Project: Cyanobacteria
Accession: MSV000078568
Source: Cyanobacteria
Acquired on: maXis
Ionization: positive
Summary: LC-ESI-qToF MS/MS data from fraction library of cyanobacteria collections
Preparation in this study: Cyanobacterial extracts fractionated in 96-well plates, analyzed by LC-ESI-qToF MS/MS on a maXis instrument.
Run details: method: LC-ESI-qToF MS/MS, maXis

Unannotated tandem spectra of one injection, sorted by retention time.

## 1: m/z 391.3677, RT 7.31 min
m/z  Abundance
63.9859  21
127.0404  22
173.1327  26
204.0776  24
230.0941  26
231.1338  21
288.8577  23
304.8636  27
306.9168  28
313.0424  26
317.6866  21
338.9170  26
346.9664  29
389.2645  100

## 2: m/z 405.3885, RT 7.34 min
m/z  Abundance
185.1310  17
200.9589  18
251.1579  29
297.1183  20
326.9330  20
337.3792  20
345.2424  24
360.8833  22
387.2451  21
389.1999  64
390.2010  21
391.1468  26
403.2425  100
403.3847  17

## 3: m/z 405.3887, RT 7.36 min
m/z  Abundance
302.2214  33
310.9403  39
327.3693  39
345.2365  64
362.2306  33
366.8611  52
381.8675  38
388.2530  48
389.1964  37
389.2603  39
390.2083  43
390.2687  37
403.1717  39
403.2416  100

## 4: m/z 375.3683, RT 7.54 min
m/z  Abundance
139.0695  23
143.0834  23
211.1378  26
231.1370  27
244.1135  26
245.1314  25
250.1551  31
252.9202  24
263.7673  24
273.1751  23
304.1692  24
331.1664  100
347.2522  26
349.2169  28

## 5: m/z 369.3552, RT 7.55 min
m/z  Abundance
120.0746  19
159.1295  20
161.0988  19
203.0924  19
231.2217  20
257.1091  19
285.0516  20
287.1388  17
292.1637  21
303.1149  17
311.1721  19
312.1840  20
324.1795  19
367.2222  100

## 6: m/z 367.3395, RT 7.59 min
m/z  Abundance
105.0679  28
121.0974  38
204.0977  43
225.1100  30
232.1214  100
246.1389  29
252.1375  45
280.1520  27
316.2025  41
321.1926  49
331.0455  29
335.2521  35
356.4395  29
365.2300  45

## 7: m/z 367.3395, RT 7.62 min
m/z  Abundance
136.8438  79
152.1476  83
177.1386  76
187.1187  88
200.1389  86
219.1328  79
233.0742  72
262.2144  84
316.6992  93
317.8672  91
336.2399  72
347.1144  90
348.1906  84
365.2059  100

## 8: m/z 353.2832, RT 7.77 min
m/z  Abundance
165.1254  79
189.0172  33
195.1257  26
220.9267  47
271.0917  97
272.0907  29
282.9356  32
289.2173  94
307.2258  39
308.2285  28
332.3074  36
335.2561  100
336.2571  52
337.2636  34

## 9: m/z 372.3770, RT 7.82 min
m/z  Abundance
152.0470  82
204.9171  76
232.8707  92
241.1247  73
242.8430  78
283.3233  100
302.9066  73
344.2726  78
352.2206  84
370.1519  80
370.2402  80

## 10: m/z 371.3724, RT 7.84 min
m/z  Abundance
122.0518  12
135.0500  15
175.9697  13
219.0945  13
223.0271  14
252.1796  13
287.1619  14
314.0500  14
315.9752  14
328.1543  14
346.9105  14
356.0294  16
362.4119  13
369.2384  100

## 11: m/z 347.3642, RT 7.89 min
m/z  Abundance
131.0831  20
171.1196  18
183.1140  26
185.1341  24
199.1689  15
201.1572  20
217.1518  15
251.1633  17
259.1491  17
299.1949  16
299.2601  15
327.2257  22
336.2367  15
345.2389  100

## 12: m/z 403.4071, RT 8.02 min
m/z  Abundance
127.9794  51
181.0134  46
181.1580  64
282.9007  75
300.0928  55
303.1531  60
305.1620  46
315.1322  100
316.1359  35
317.1183  61
331.3051  52
332.1513  42
400.3297  36
401.2368  69

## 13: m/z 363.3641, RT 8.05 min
m/z  Abundance
141.1233  12
158.9627  9
229.1527  7
234.1564  24
240.2012  7
247.1653  11
274.9999  7
275.1586  100
276.1635  19
336.1995  7
340.2184  7
345.2475  12
346.2424  8
361.2383  13

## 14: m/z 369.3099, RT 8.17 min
m/z  Abundance
171.1147  29
171.8810  24
172.9814  19
187.1465  17
211.1410  23
263.1295  100
264.1345  23
265.1425  27
281.1395  43
295.1500  29
317.3716  17
356.3649  19
357.9973  18
367.2211  33

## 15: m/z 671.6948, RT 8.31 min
m/z  Abundance
65.0603  3
157.0650  2
219.0974  4
259.1273  5
282.0055  4
307.2222  100
308.2241  19
309.2306  2
320.8698  2
345.2377  2
369.2411  2
370.2515  3
387.2492  17
388.2503  4

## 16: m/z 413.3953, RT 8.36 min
m/z  Abundance
184.9634  23
206.1275  67
213.1214  30
246.1577  63
247.1270  93
276.1665  30
286.1875  29
303.1888  32
315.1883  34
327.1915  100
328.1947  46
369.1866  31
395.2501  68
411.2411  67

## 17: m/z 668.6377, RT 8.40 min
m/z  Abundance
226.9461  7
232.1333  5
243.1346  6
259.1713  5
307.2211  100
308.2271  25
309.2237  6
345.2365  7
346.2326  6
355.1439  5
387.2477  18
388.2555  5
509.8110  5
560.7899  5

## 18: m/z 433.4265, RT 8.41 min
m/z  Abundance
109.1039  23
158.9619  47
193.1553  31
203.1073  22
226.9518  100
228.9566  21
307.2211  75
342.9388  20
375.9584  20
390.7422  22
391.2160  22
409.2662  20
431.2027  42
431.2741  37

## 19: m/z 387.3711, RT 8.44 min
m/z  Abundance
137.0917  11
161.1402  8
218.1312  9
219.1000  11
255.1739  9
259.1315  9
300.1612  10
301.1743  11
307.2231  100
308.2283  39
369.2414  8
385.2037  8
385.2919  8
385.3248  7

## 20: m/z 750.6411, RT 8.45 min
m/z  Abundance
83.0504  9
158.9622  15
256.9702  9
307.0413  11
307.2237  100
308.2285  23
388.2488  10
389.2611  11
430.9201  11
464.8918  9
621.3501  9
645.7406  9
709.3869  19
710.3859  14

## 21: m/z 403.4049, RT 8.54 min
m/z  Abundance
164.8940  7
247.1540  6
274.7887  6
277.1169  8
294.2061  7
307.2240  100
308.2257  10
310.6943  7
319.1667  15
332.8836  6
349.8603  6
392.1306  7
401.2309  8
401.7555  6

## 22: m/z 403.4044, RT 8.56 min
m/z  Abundance
109.1006  17
122.0622  9
222.9082  8
263.7218  9
274.9046  10
278.3274  9
284.0409  11
286.2860  8
307.2245  100
308.2344  8
359.2032  8
364.1844  8
375.2833  8
401.2008  12

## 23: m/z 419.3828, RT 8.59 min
m/z  Abundance
97.8540  10
149.0244  15
179.1037  10
216.9216  15
307.2232  100
308.2236  26
332.8510  10
342.4214  10
359.4366  9
394.0880  10
403.2738  9
417.2017  19
417.2484  22
417.2978  22

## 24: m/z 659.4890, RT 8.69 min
m/z  Abundance
135.0043  28
189.0454  28
218.9235  32
226.9656  44
237.0807  33
242.9453  29
294.9376  30
307.2209  38
365.2562  30
372.2560  38
562.3486  31
594.8229  37
644.7026  30
657.4193  100

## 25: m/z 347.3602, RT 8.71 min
m/z  Abundance
144.0695  23
149.0837  22
149.1517  22
235.1656  21
245.1335  25
265.1937  21
283.2256  22
303.2664  27
306.0908  23
307.2048  33
331.1787  23
342.2294  22
344.7081  25
345.2355  100

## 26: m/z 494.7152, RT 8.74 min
m/z  Abundance
73.0322  20
135.0492  32
158.9608  20
183.8086  18
215.0415  19
226.9479  100
283.1722  19
288.9205  95
299.2044  18
307.2204  38
362.9275  20
451.8040  19
453.3452  19
480.1390  20

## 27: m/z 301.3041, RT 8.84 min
m/z  Abundance
135.0772  100
161.1335  55
168.0916  95
173.1243  57
183.1135  67
193.0508  58
215.1744  91
216.1818  96
220.9313  58
239.1785  95
257.1873  67
259.2804  88
273.1388  56
299.1994  71

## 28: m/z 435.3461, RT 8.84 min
m/z  Abundance
151.9925  8
175.1098  8
215.1646  7
217.0808  100
218.0840  23
241.1205  21
242.1259  8
259.1394  9
260.0983  8
260.1271  7
265.1815  8
299.2051  10
389.8016  7
433.2832  9

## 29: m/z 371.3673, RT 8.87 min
m/z  Abundance
105.0673  82
106.0725  89
121.0969  93
131.0758  84
261.1239  84
301.1714  86
301.2128  84
312.3185  80
327.2228  88
351.7854  100
355.2581  82
369.1971  73
369.2321  91
369.2839  88

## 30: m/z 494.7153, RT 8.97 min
m/z  Abundance
171.0802  20
177.1041  22
204.1828  22
205.1212  21
220.9366  21
226.9494  100
288.9216  77
294.9313  38
311.1902  20
311.7030  26
362.9189  20
428.8563  22
447.2820  23
482.9141  26

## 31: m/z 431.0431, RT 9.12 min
m/z  Abundance
90.9748  9
109.1030  11
149.0239  10
156.9899  9
158.9618  13
163.1107  8
177.1130  8
226.9507  100
269.2198  10
359.1516  9
381.2215  10
389.2134  9
428.3382  19
429.3377  14

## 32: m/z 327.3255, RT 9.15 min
m/z  Abundance
123.0453  48
179.0645  41
259.7525  53
285.2751  100
286.3004  51
292.9186  53
325.1967  28
325.2386  50

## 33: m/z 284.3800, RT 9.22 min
m/z  Abundance
95.0511  100
119.0822  81
123.1154  78
133.0997  100
135.1187  66
166.1616  83
187.0828  78
187.1427  67
189.1605  95
207.1709  81
250.9231  78
253.2177  67
258.1596  88
277.7098  95

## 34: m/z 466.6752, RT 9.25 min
m/z  Abundance
225.0680  80
226.9440  86
235.0048  90
262.9211  73
274.8587  96
275.1293  88
295.2012  76
321.7120  80
327.0962  76
331.9628  98
339.1743  84
389.2206  78
423.2872  94
448.7561  100

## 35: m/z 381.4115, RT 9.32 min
m/z  Abundance
109.1006  66
109.1258  100
121.1035  77
158.9616  69
231.7639  66
243.9358  73
255.1633  91
265.1974  67
295.1860  73
303.7118  64
342.1649  83
343.1302  70
346.1563  73
354.8717  66

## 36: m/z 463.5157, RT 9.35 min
m/z  Abundance
95.0515  23
128.0606  24
139.0481  23
147.0769  23
165.0508  28
177.0902  50
179.0683  23
187.1109  22
189.1255  22
337.3339  24
409.3435  25
427.3598  32
445.3636  100
446.3732  61

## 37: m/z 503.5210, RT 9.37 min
m/z  Abundance
117.0876  49
166.0878  67
226.9458  86
235.1288  57
245.0351  57
250.1869  47
262.0509  46
307.2234  51
321.8767  51
403.2853  55
410.9030  47
467.7838  51
501.3323  100
501.3723  92

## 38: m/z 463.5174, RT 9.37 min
m/z  Abundance
112.0096  25
139.0705  32
147.1129  24
151.0731  36
177.0922  58
185.0799  25
193.0837  42
242.2776  26
305.7966  25
337.3519  25
432.3154  27
445.3627  100
446.3742  58
461.3204  47

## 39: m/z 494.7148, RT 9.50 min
m/z  Abundance
158.9609  44
193.1038  21
220.9406  38
226.9488  100
265.8696  20
278.1520  20
288.9209  98
294.9393  35
362.9229  32
382.2982  21
458.3571  23
459.3079  21
477.8020  21
494.7114  25

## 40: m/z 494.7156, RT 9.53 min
m/z  Abundance
135.0519  35
158.9582  45
218.9267  31
226.9485  48
242.2868  31
270.3127  33
288.9198  100
294.9350  30
299.0848  29
310.9091  33
379.8073  31
416.2247  29
433.3043  30
471.7949  32

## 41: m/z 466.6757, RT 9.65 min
m/z  Abundance
214.2491  20
217.2543  17
226.9441  29
286.8152  16
311.9242  16
376.3052  18
399.1028  19
400.8224  20
408.2035  100
409.2066  61
410.2103  26
459.1728  23
463.2827  22
464.3597  18

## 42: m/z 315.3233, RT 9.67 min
m/z  Abundance
82.9983  39
158.1036  55
159.1162  40
160.1069  50
161.0982  45
182.8927  41
184.8867  50
203.0720  100
230.1362  42
252.8993  49
254.8894  49
281.1202  55
302.8862  40
313.1378  48

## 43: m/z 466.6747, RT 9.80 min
m/z  Abundance
218.1211  36
223.9115  34
226.9500  46
262.1864  38
268.2964  32
294.9420  36
300.1983  36
325.1417  33
329.2437  100
334.7470  34
353.2392  31
356.8093  32
364.7479  31
395.2206  36

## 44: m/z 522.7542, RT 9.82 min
m/z  Abundance
226.8901  62
226.9487  100
235.1313  54
320.8637  78
379.3499  57
388.7968  49
388.8434  72
412.8292  57
412.8656  61
441.3038  48
442.2869  48
473.2661  65
519.8438  49
520.5731  80

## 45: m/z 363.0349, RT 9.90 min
m/z  Abundance
123.0452  6
148.0874  6
151.1083  6
158.9618  76
165.8007  7
198.1142  6
226.9494  100
226.9953  8
300.8951  7
331.7457  8
344.1596  7
360.3278  9
361.2079  11
361.2350  16

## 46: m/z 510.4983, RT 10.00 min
m/z  Abundance
226.9506  19
242.9208  15
306.8905  19
308.8943  30
387.7341  12
441.2944  18
442.8677  13
444.8583  15
453.7806  15
471.7823  12
481.7994  13
507.3771  14
507.8698  18
508.5775  100

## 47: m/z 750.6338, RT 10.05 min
m/z  Abundance
226.9516  9
228.9553  8
258.1549  9
329.2443  12
430.9521  9
441.2972  7
469.2717  18
628.8510  8
694.3563  8
709.3817  100
710.3826  34
711.3796  51
712.3864  13
747.8517  8

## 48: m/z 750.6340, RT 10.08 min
m/z  Abundance
441.2857  10
469.2737  8
470.2751  10
486.1283  9
497.3126  11
525.3423  12
613.3522  10
653.3376  8
709.3824  100
710.3811  40
711.3814  25
712.3860  13
713.3901  10
747.8556  9

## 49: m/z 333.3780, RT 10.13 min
m/z  Abundance
95.0865  28
121.0978  32
135.1139  52
149.0939  26
161.0947  34
161.1306  35
185.1325  48
235.1673  28
245.2226  41
259.2030  33
259.2375  26
269.2236  65
287.2362  100
288.2352  42

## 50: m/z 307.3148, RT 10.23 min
m/z  Abundance
139.1074  36
158.9619  42
218.8635  48
236.8131  40
288.2688  43
293.2164  35
304.9670  43
305.1632  100
305.2382  49

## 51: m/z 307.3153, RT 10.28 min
m/z  Abundance
121.0998  17
158.9593  18
190.2146  21
238.9313  20
240.8965  29
242.8534  17
251.0454  23
260.9003  21
262.8663  18
265.1190  19
267.2003  19
299.7346  21
305.1625  100
305.2408  81

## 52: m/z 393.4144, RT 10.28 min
m/z  Abundance
134.0533  53
148.9421  57
149.0278  54
158.9645  100
167.0315  62
226.9529  77
238.8421  47
254.2056  51
281.1667  54
282.8237  49
287.2119  47
350.8250  53
390.8823  55
391.1736  49

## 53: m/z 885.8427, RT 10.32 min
m/z  Abundance
115.9903  6
158.9628  8
226.9547  10
250.7236  6
362.9240  6
413.2643  12
473.4293  6
494.5668  100
495.2990  31
495.5661  46
496.2989  19
496.5723  15
702.8693  7
753.5513  10

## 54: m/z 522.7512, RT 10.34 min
m/z  Abundance
184.8882  75
188.1090  44
197.1104  42
226.9450  42
254.2810  47
264.2438  58
270.3200  48
307.2296  42
321.8598  43
388.8478  89
413.2643  100
414.2667  49
454.1456  42
458.8445  42

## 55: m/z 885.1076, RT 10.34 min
m/z  Abundance
158.9674  8
226.9473  19
397.2856  8
433.0493  7
466.5337  9
494.5651  100
495.2958  14
495.5656  34
496.2976  15
498.8936  8
541.8182  8
592.8311  7
753.5358  12
883.5602  8

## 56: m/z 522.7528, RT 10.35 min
m/z  Abundance
184.8876  25
199.9993  25
252.8805  18
320.8609  73
321.8650  28
337.1925  19
385.2477  19
388.8551  49
413.2660  100
414.2730  20
456.8360  29
481.4612  18
488.8392  21
520.5801  35

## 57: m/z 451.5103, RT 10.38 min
m/z  Abundance
122.0564  10
214.1280  11
226.9457  20
242.2836  10
249.9173  11
334.8029  10
350.8244  13
386.8627  11
413.2650  100
414.1751  15
414.2661  11
416.2719  12
425.2369  11
449.3170  12

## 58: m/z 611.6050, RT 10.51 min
m/z  Abundance
118.0979  36
194.1095  35
200.9476  45
220.1248  39
226.9491  100
377.2685  40
404.9351  34
524.8258  39
551.6885  34
569.3847  88
576.3844  39
587.3787  42
601.4163  44
607.8616  37

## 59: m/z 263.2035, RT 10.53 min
m/z  Abundance
135.0501  16
162.1135  9
178.8438  11
180.9768  11
188.0625  10
193.0849  9
195.8326  11
215.1598  12
216.9619  11
217.8893  9
239.8465  8
261.0235  9
261.1305  100
261.1690  18

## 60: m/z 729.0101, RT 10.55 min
m/z  Abundance
158.9593  9
226.9521  9
235.1277  5
252.8755  11
320.8612  7
409.2273  8
415.2037  6
524.8262  8
614.3760  6
617.1714  6
685.4355  100
686.4336  33
686.5117  6
687.4457  11
